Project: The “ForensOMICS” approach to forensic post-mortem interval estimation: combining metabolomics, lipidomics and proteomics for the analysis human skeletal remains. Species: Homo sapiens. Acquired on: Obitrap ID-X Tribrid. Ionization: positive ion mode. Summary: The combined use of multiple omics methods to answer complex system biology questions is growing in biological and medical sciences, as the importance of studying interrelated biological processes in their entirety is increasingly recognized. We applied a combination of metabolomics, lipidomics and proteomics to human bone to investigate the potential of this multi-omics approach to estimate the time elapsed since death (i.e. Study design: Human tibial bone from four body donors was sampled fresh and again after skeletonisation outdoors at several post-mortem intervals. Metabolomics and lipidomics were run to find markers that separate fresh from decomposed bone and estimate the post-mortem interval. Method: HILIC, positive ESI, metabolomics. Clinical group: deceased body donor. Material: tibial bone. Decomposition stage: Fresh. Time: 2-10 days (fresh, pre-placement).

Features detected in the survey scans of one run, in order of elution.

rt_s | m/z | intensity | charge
158 | 459.2789 | 1.6e5 | -
158 | 318.2991 | 1.4e5 | -
158 | 333.2524 | 1.3e5 | -
158 | 353.2178 | 9.4e4 | -
158 | 259.1279 | 9.0e4 | -
158 | 369.3833 | 8.2e4 | -
158 | 183.0758 | 7.0e4 | -
158 | 668.4194 | 3.0e5 | 1
158 | 298.1750 | 2.7e5 | -
158 | 553.1177 | 2.0e5 | -
158 | 243.1330 | 1.9e5 | -
158 | 141.0653 | 1.9e5 | -
158 | 341.1810 | 1.9e5 | -
158 | 155.0810 | 1.7e5 | -
158 | 555.1151 | 1.5e5 | -
158 | 383.2283 | 1.5e5 | -
158 | 254.1125 | 1.4e5 | -
158 | 157.0966 | 1.4e5 | -
158 | 167.0809 | 1.1e5 | -
158 | 339.1650 | 8.3e4 | -
158 | 456.2442 | 8.1e4 | -
158 | 196.1073 | 7.8e4 | -
158 | 523.2859 | 6.6e4 | -
159 | 256.1745 | 3.9e5 | -
159 | 240.1796 | 3.7e5 | -
159 | 108.0551 | 2.3e5 | -
159 | 328.2320 | 2.1e5 | -
159 | 214.2158 | 2.0e5 | -
159 | 157.1693 | 2.0e5 | -
159 | 256.1282 | 1.7e5 | -
159 | 308.2209 | 1.5e5 | -
159 | 139.0861 | 1.3e5 | -
159 | 171.1122 | 1.2e5 | -
159 | 186.2209 | 9.7e4 | -
159 | 657.6235 | 9.3e4 | -
159 | 107.0698 | 7.5e4 | -
159 | 518.3155 | 6.2e4 | -
159 | 166.0856 | 3.8e5 | -
159 | 379.2482 | 3.6e5 | 2
159 | 284.2057 | 3.4e5 | -
159 | 370.7350 | 2.6e5 | -
159 | 115.0861 | 2.6e5 | -
159 | 316.1856 | 2.4e5 | -
159 | 581.1486 | 2.4e5 | -
159 | 525.2864 | 2.4e5 | -
159 | 392.7480 | 2.4e5 | -
159 | 146.0595 | 2.3e5 | -
159 | 294.1049 | 2.3e5 | -
159 | 601.2805 | 1.9e5 | -
159 | 583.1467 | 1.9e5 | -
159 | 129.1017 | 1.8e5 | -
159 | 829.5162 | 1.5e5 | -
159 | 296.1030 | 1.4e5 | -
159 | 308.1209 | 1.1e5 | -
159 | 328.1492 | 6.2e4 | -
160 | 274.2730 | 2.9e5 | -
160 | 186.0754 | 2.3e5 | -
160 | 143.0810 | 1.7e5 | -
160 | 141.1017 | 1.2e5 | -
161 | 341.1560 | 8.8e4 | -
161 | 442.3520 | 6.5e4 | -
161 | 208.1073 | 6.2e4 | -
161 | 367.2690 | 6.1e4 | -
161 | 311.1681 | 1.7e5 | -
161 | 229.1538 | 1.6e5 | -
161 | 186.1481 | 9.9e4 | -
161 | 340.2088 | 6.6e4 | -
161 | 219.0706 | 6.6e4 | -
162 | 560.3255 | 3.2e5 | 1
162 | 916.5647 | 3.1e5 | 1
162 | 604.3519 | 3.0e5 | 1
162 | 828.5133 | 3.0e5 | -
162 | 648.3781 | 3.0e5 | -
162 | 692.4037 | 2.9e5 | 1
162 | 872.5387 | 2.8e5 | 1
162 | 242.1490 | 2.8e5 | -
162 | 175.1070 | 2.8e5 | -
162 | 516.2997 | 2.5e5 | 1
162 | 472.2740 | 2.2e5 | -
162 | 265.1150 | 2.1e5 | -
162 | 960.5911 | 1.9e5 | 1
162 | 252.1312 | 1.7e5 | -
162 | 298.1386 | 1.7e5 | -
162 | 414.7609 | 1.6e5 | -
162 | 338.1677 | 1.5e5 | -
162 | 424.2179 | 1.4e5 | -
162 | 736.4303 | 1.4e5 | -
162 | 112.0752 | 1.3e5 | -
162 | 287.2067 | 1.0e5 | -
162 | 191.0808 | 9.9e4 | -
162 | 226.1178 | 9.3e4 | -
162 | 436.7733 | 9.3e4 | -
162 | 393.1729 | 8.8e4 | -
162 | 244.2262 | 8.4e4 | -
162 | 148.0864 | 8.1e4 | -
162 | 563.7354 | 7.4e4 | -
162 | 300.2159 | 7.1e4 | -
162 | 302.1331 | 6.8e4 | -
162 | 363.1379 | 6.6e4 | -
162 | 320.1211 | 6.3e4 | -
162 | 775.9830 | 1.6e5 | -
162 | 253.1152 | 8.4e4 | -
162 | 367.1961 | 8.0e4 | -
162 | 292.1263 | 6.2e4 | -
163 | 211.0681 | 1.4e5 | -
163 | 329.0038 | 1.3e5 | -
163 | 138.0656 | 9.4e4 | -
163 | 159.0758 | 7.7e4 | -
163 | 182.1896 | 3.2e5 | -
163 | 185.0913 | 2.4e5 | -
163 | 110.0596 | 1.9e5 | -
163 | 144.0650 | 1.5e5 | -
163 | 314.2677 | 1.4e5 | -
163 | 309.1545 | 1.1e5 | -
163 | 278.1467 | 1.1e5 | -
163 | 428.2479 | 1.0e5 | -
163 | 421.2580 | 9.0e4 | -
163 | 162.0655 | 7.8e4 | -
163 | 172.0598 | 7.6e4 | -
163 | 189.0862 | 7.6e4 | -
163 | 424.3624 | 6.6e4 | -
163 | 153.0653 | 6.1e4 | -
164 | 144.1741 | 2.5e5 | -
164 | 239.1380 | 2.2e5 | -
164 | 241.1537 | 2.1e5 | -
164 | 256.1646 | 1.6e5 | -
164 | 279.1305 | 1.2e5 | -
164 | 198.1270 | 1.1e5 | -
164 | 167.1172 | 8.4e4 | -
165 | 202.2158 | 2.3e5 | -
165 | 262.2367 | 1.6e5 | -
165 | 858.0980 | 1.2e5 | -
165 | 286.1750 | 1.2e5 | -
165 | 330.1647 | 1.1e5 | -
165 | 155.1537 | 1.1e5 | -
165 | 170.9692 | 8.2e4 | -
165 | 570.4555 | 8.0e4 | -
165 | 258.1520 | 7.3e4 | -
165 | 176.0699 | 6.1e4 | -
165 | 280.1644 | 6.0e4 | -
165 | 212.1175 | 3.1e5 | -
165 | 246.2419 | 1.3e5 | -
165 | 349.2477 | 9.1e4 | -
165 | 442.2286 | 6.2e4 | -
166 | 216.1949 | 1.1e5 | -
166 | 680.4777 | 8.7e4 | -
166 | 199.1070 | 3.2e5 | -
166 | 120.0803 | 2.6e5 | -
166 | 209.0912 | 2.6e5 | -
166 | 582.0348 | 1.4e5 | -
166 | 523.6680 | 1.3e5 | -
166 | 216.1334 | 9.9e4 | -
166 | 157.0601 | 8.7e4 | -
166 | 196.1073 | 8.1e4 | -
166 | 231.1329 | 7.4e4 | -
166 | 636.7776 | 7.0e4 | -
166 | 320.1591 | 6.8e4 | -
166 | 398.2025 | 6.8e4 | -
166 | 331.1600 | 6.2e4 | -
166 | 224.1021 | 6.0e4 | -
167 | 173.0914 | 2.5e5 | -
167 | 341.2789 | 1.5e5 | -
167 | 216.2314 | 9.2e4 | -
167 | 185.1278 | 8.3e4 | -
167 | 324.3249 | 8.0e4 | -
167 | 200.1023 | 7.2e4 | -
167 | 416.2131 | 7.1e4 | -
168 | 413.2385 | 1.1e5 | -
169 | 242.1126 | 1.2e5 | -
169 | 285.2274 | 8.6e4 | -
169 | 116.0701 | 2.4e5 | -
169 | 188.1274 | 1.9e5 | -
169 | 449.6231 | 1.9e5 | 3
169 | 357.1759 | 1.8e5 | -
169 | 228.1198 | 1.7e5 | -
169 | 458.6234 | 1.4e5 | 3
169 | 171.1121 | 1.3e5 | -
169 | 298.1533 | 1.3e5 | -
169 | 255.1330 | 1.1e5 | -
169 | 169.0965 | 1.1e5 | -
169 | 583.0738 | 8.7e4 | -
169 | 381.2126 | 8.4e4 | -
169 | 215.1383 | 8.1e4 | -
169 | 568.7330 | 8.1e4 | -
169 | 302.1700 | 8.1e4 | -
169 | 339.1654 | 7.4e4 | -
169 | 379.1584 | 7.4e4 | -
169 | 700.5545 | 7.4e4 | -
169 | 170.1168 | 7.0e4 | -
169 | 181.0965 | 6.7e4 | -
169 | 471.7943 | 6.6e4 | -
169 | 534.3855 | 6.2e4 | -
170 | 732.9609 | 3.6e5 | -
170 | 197.0914 | 2.5e5 | -
170 | 578.0764 | 2.5e5 | -
170 | 278.1740 | 2.4e5 | -
170 | 242.1490 | 1.9e5 | -
170 | 487.9734 | 1.8e5 | 3
170 | 607.0930 | 1.8e5 | -
170 | 473.2983 | 1.7e5 | 3
170 | 211.1070 | 1.6e5 | -
170 | 135.0548 | 1.3e5 | -
170 | 549.0602 | 1.1e5 | -
170 | 616.9577 | 1.0e5 | -
170 | 254.1491 | 9.7e4 | -
170 | 310.1750 | 9.1e4 | -
170 | 524.7069 | 9.1e4 | -
170 | 578.4123 | 8.7e4 | -
170 | 410.1701 | 8.3e4 | -
170 | 264.0945 | 8.2e4 | -
170 | 844.0820 | 7.8e4 | -
170 | 514.3887 | 7.8e4 | -
170 | 656.5281 | 7.7e4 | -
170 | 486.2911 | 7.5e4 | -
170 | 332.3298 | 7.0e4 | -
170 | 103.9551 | 6.9e4 | -
170 | 435.2207 | 6.3e4 | -
170 | 614.4817 | 6.3e4 | -
170 | 277.1151 | 8.6e4 | -
170 | 122.0361 | 7.9e4 | -
171 | 494.6521 | 2.1e5 | -
171 | 272.1847 | 1.4e5 | -
171 | 733.9334 | 7.1e4 | -
171 | 341.2427 | 6.2e4 | -
172 | 250.1154 | 2.2e5 | -
172 | 210.1229 | 2.2e5 | -
172 | 507.2435 | 1.6e5 | -
172 | 369.1764 | 1.2e5 | -
172 | 592.4177 | 1.1e5 | -
172 | 138.0544 | 1.1e5 | -
172 | 536.4017 | 1.0e5 | -
172 | 843.5798 | 9.4e4 | -
172 | 552.4814 | 8.1e4 | -
172 | 224.1002 | 7.8e4 | -
172 | 733.4615 | 7.4e4 | -
172 | 345.2305 | 6.6e4 | -
172 | 511.8276 | 6.2e4 | -
172 | 494.9855 | 6.1e4 | -
172 | 284.1595 | 3.0e5 | -
172 | 216.0872 | 2.7e5 | -
172 | 323.1683 | 2.6e5 | -
172 | 173.4597 | 2.4e5 | -
172 | 204.1224 | 2.4e5 | -
172 | 466.2917 | 1.7e5 | -
172 | 288.2159 | 1.4e5 | -
172 | 183.1121 | 1.3e5 | -
172 | 121.0427 | 1.2e5 | -
172 | 502.6490 | 1.0e5 | 3
172 | 369.2128 | 8.3e4 | -
172 | 280.1265 | 7.6e4 | -
172 | 300.1908 | 7.3e4 | -
172 | 258.1439 | 7.0e4 | -
172 | 212.1387 | 6.6e4 | -
172 | 773.6153 | 6.5e4 | -
172 | 202.1179 | 6.2e4 | -
173 | 238.1155 | 3.8e5 | -
173 | 219.1736 | 1.8e5 | -
173 | 198.1230 | 1.5e5 | -
173 | 301.1861 | 1.2e5 | -
173 | 208.1073 | 9.8e4 | -
173 | 247.1157 | 9.8e4 | -
173 | 905.6929 | 9.7e4 | -
173 | 531.9995 | 6.9e4 | -
173 | 225.1339 | 2.1e5 | -
173 | 306.2054 | 1.8e5 | -
173 | 223.0794 | 1.0e5 | -
173 | 173.1278 | 9.6e4 | -
173 | 201.0975 | 9.5e4 | -
173 | 568.3623 | 8.8e4 | -
173 | 622.1027 | 8.0e4 | -
173 | 437.2351 | 7.5e4 | -
173 | 205.0964 | 7.4e4 | -
173 | 453.7847 | 6.5e4 | -
174 | 172.0962 | 2.4e5 | -
174 | 248.1020 | 8.5e4 | -
174 | 130.0857 | 2.7e5 | -
174 | 843.0252 | 1.9e5 | -
174 | 184.1073 | 1.9e5 | -
174 | 199.0706 | 1.5e5 | -
174 | 296.2937 | 1.5e5 | -
174 | 142.0857 | 1.2e5 | -
174 | 142.0493 | 1.1e5 | -
174 | 114.0545 | 1.0e5 | -
174 | 129.1381 | 1.0e5 | -
174 | 276.1543 | 8.9e4 | -
174 | 517.3249 | 7.8e4 | 3
174 | 532.3335 | 6.9e4 | -
174 | 224.1385 | 6.3e4 | -
174 | 171.0758 | 6.1e4 | -
175 | 234.2055 | 2.2e5 | -
175 | 110.0596 | 1.8e5 | -
175 | 174.1846 | 1.7e5 | -
175 | 421.3394 | 9.8e4 | -
175 | 457.4103 | 8.9e4 | -
175 | 159.1122 | 7.6e4 | -
176 | 218.2106 | 2.0e5 | -
176 | 668.4800 | 1.6e5 | -
176 | 355.2583 | 7.7e4 | -
176 | 300.2886 | 7.4e4 | -
176 | 843.5272 | 6.6e4 | -
177 | 384.2351 | 3.6e5 | -
177 | 350.1678 | 3.5e5 | -
177 | 328.1855 | 2.4e5 | -
177 | 183.0757 | 2.0e5 | -
177 | 254.1125 | 2.0e5 | -
177 | 242.1741 | 2.0e5 | -
177 | 326.2313 | 1.9e5 | -
177 | 327.2267 | 1.7e5 | -
177 | 533.7162 | 1.6e5 | -
177 | 139.1224 | 1.5e5 | -
177 | 386.2392 | 1.3e5 | -
177 | 143.1173 | 1.3e5 | -
177 | 139.0860 | 1.2e5 | -
177 | 694.4626 | 1.2e5 | -
177 | 120.0551 | 1.2e5 | -
177 | 313.2473 | 9.2e4 | -
177 | 298.1852 | 9.2e4 | -
177 | 636.7785 | 8.9e4 | -
177 | 292.1259 | 8.4e4 | -
177 | 126.0908 | 7.8e4 | -
177 | 274.2730 | 7.7e4 | -
177 | 272.1594 | 7.5e4 | -
177 | 178.1219 | 7.0e4 | -
177 | 242.0990 | 6.8e4 | -
177 | 151.0860 | 6.8e4 | -
177 | 187.1069 | 6.3e4 | -
177 | 365.1423 | 2.8e5 | -
177 | 343.1603 | 2.6e5 | 1
177 | 324.1520 | 2.5e5 | -
177 | 286.1387 | 2.3e5 | -
177 | 191.0920 | 1.7e5 | -
177 | 494.8103 | 1.7e5 | -
177 | 308.1208 | 1.6e5 | -
177 | 349.1834 | 1.5e5 | -
177 | 401.2136 | 1.4e5 | -
177 | 302.1698 | 1.3e5 | -
177 | 344.2421 | 1.3e5 | -
177 | 344.1920 | 1.2e5 | -
177 | 393.2096 | 1.1e5 | -
177 | 822.0696 | 1.0e5 | -
177 | 740.4613 | 9.5e4 | -
177 | 817.6413 | 9.3e4 | -
177 | 692.4480 | 9.2e4 | -
177 | 565.3595 | 8.8e4 | -
177 | 858.5989 | 8.8e4 | -
177 | 778.5444 | 8.2e4 | -
177 | 749.0362 | 8.2e4 | -
177 | 294.1422 | 8.2e4 | -
177 | 721.5043 | 8.2e4 | -
177 | 326.1698 | 8.2e4 | -
177 | 828.5142 | 7.2e4 | -
177 | 349.1476 | 7.2e4 | -
177 | 388.2185 | 6.4e4 | -
177 | 468.3881 | 6.1e4 | -
178 | 173.4620 | 1.9e5 | -
178 | 166.0856 | 1.3e5 | -
178 | 160.0962 | 1.2e5 | -
178 | 113.0704 | 1.1e5 | -
178 | 154.0856 | 7.8e4 | -
178 | 394.3518 | 7.5e4 | -
178 | 135.0547 | 7.0e4 | -
178 | 655.0775 | 3.5e5 | 3
178 | 118.0857 | 3.4e5 | -
178 | 929.5727 | 2.6e5 | 2
178 | 286.1750 | 2.2e5 | -
178 | 951.5859 | 1.9e5 | 2
178 | 626.7295 | 1.4e5 | -
178 | 239.0995 | 1.4e5 | -
178 | 399.1861 | 1.1e5 | -
178 | 348.1522 | 1.1e5 | -
178 | 161.0914 | 9.6e4 | -
178 | 322.1365 | 9.5e4 | -
178 | 454.2287 | 7.7e4 | -
178 | 512.4140 | 7.3e4 | -
178 | 974.6030 | 7.2e4 | -
178 | 476.2100 | 7.2e4 | -
178 | 320.1593 | 7.2e4 | -
178 | 115.0861 | 6.8e4 | -
178 | 901.6232 | 6.3e4 | -
179 | 308.1571 | 2.3e5 | -
179 | 371.2395 | 1.6e5 | -
179 | 510.3174 | 1.4e5 | -
179 | 421.1685 | 1.4e5 | -
179 | 267.1306 | 9.5e4 | -
179 | 324.1154 | 9.1e4 | -
179 | 287.1703 | 8.2e4 | -
179 | 251.0993 | 6.6e4 | -
180 | 335.1676 | 3.2e5 | 1
180 | 127.0858 | 3.0e5 | -
180 | 103.0860 | 2.1e5 | -
180 | 402.2335 | 2.0e5 | -
180 | 214.1178 | 1.8e5 | -
180 | 309.1524 | 1.8e5 | -
180 | 300.1543 | 1.3e5 | -
180 | 472.2751 | 1.2e5 | -
180 | 296.1343 | 8.9e4 | -
180 | 494.2578 | 8.3e4 | -
180 | 424.2173 | 8.1e4 | -
180 | 474.2326 | 7.7e4 | -
180 | 492.3068 | 7.6e4 | -
